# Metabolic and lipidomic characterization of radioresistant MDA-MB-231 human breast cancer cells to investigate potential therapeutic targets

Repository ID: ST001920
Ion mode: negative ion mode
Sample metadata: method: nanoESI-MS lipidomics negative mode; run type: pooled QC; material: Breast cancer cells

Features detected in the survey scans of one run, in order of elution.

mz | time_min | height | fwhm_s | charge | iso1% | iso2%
863.5 | 0.64 | 1.8e2 | 1 | - | - | -
1005.1 | 0.64 | 1.7e2 | 1 | 1 | 0 | -
863.3 | 0.64 | 1.4e2 | 1 | - | - | -
618.2 | 0.64 | 1.3e2 | 1 | - | - | -
843.1 | 0.64 | 1.3e2 | 1 | - | - | -
1067.4 | 0.64 | 1.3e2 | 1 | - | - | -
762.1 | 0.64 | 1.2e2 | 1 | - | - | -
595.6 | 0.64 | 1.2e2 | 1 | - | - | -
540.7 | 0.64 | 1.2e2 | 1 | - | - | -
600.8 | 0.64 | 1.1e2 | 1 | - | - | -
791.4 | 0.64 | 1.0e2 | 0 | - | - | -
1036.4 | 0.64 | 9.8e1 | 1 | - | - | -
596.6 | 0.64 | 9.8e1 | 0 | - | - | -
801.2 | 0.64 | 9.7e1 | 1 | - | - | -
568.6 | 0.64 | 9.7e1 | 1 | - | - | -
559.8 | 0.64 | 9.7e1 | 1 | - | - | -
587.9 | 0.64 | 9.1e1 | 1 | - | - | -
1106.8 | 0.64 | 9.1e1 | 1 | - | - | -
1070.7 | 0.64 | 8.9e1 | 1 | - | - | -
1078.7 | 0.64 | 8.8e1 | 1 | - | - | -
622.7 | 0.64 | 8.7e1 | 1 | - | - | -
815.2 | 0.64 | 8.5e1 | 1 | - | - | -
686.6 | 0.64 | 8.3e1 | 1 | - | - | -
817.1 | 0.64 | 8.1e1 | 1 | - | - | -
850.8 | 0.64 | 8.0e1 | 1 | - | - | -
1083.0 | 0.64 | 8.0e1 | 1 | - | - | -
837.5 | 0.64 | 8.0e1 | 1 | - | - | -
617.8 | 0.64 | 7.9e1 | 1 | - | - | -
542.2 | 0.64 | 7.7e1 | 1 | - | - | -
645.3 | 0.64 | 7.7e1 | 1 | - | - | -
721.3 | 0.64 | 7.6e1 | 1 | - | - | -
1108.5 | 0.64 | 7.6e1 | 1 | - | - | -
621.4 | 0.64 | 7.0e1 | 1 | - | - | -
1037.8 | 0.64 | 6.9e1 | 1 | - | - | -
749.7 | 0.64 | 6.8e1 | 0 | - | - | -
720.5 | 0.64 | 6.4e1 | 1 | - | - | -
1046.3 | 0.64 | 6.3e1 | 1 | - | - | -
829.3 | 0.64 | 6.0e1 | 1 | - | - | -
1038.3 | 0.64 | 6.0e1 | 0 | - | - | -
816.6 | 0.64 | 5.8e1 | 1 | - | - | -
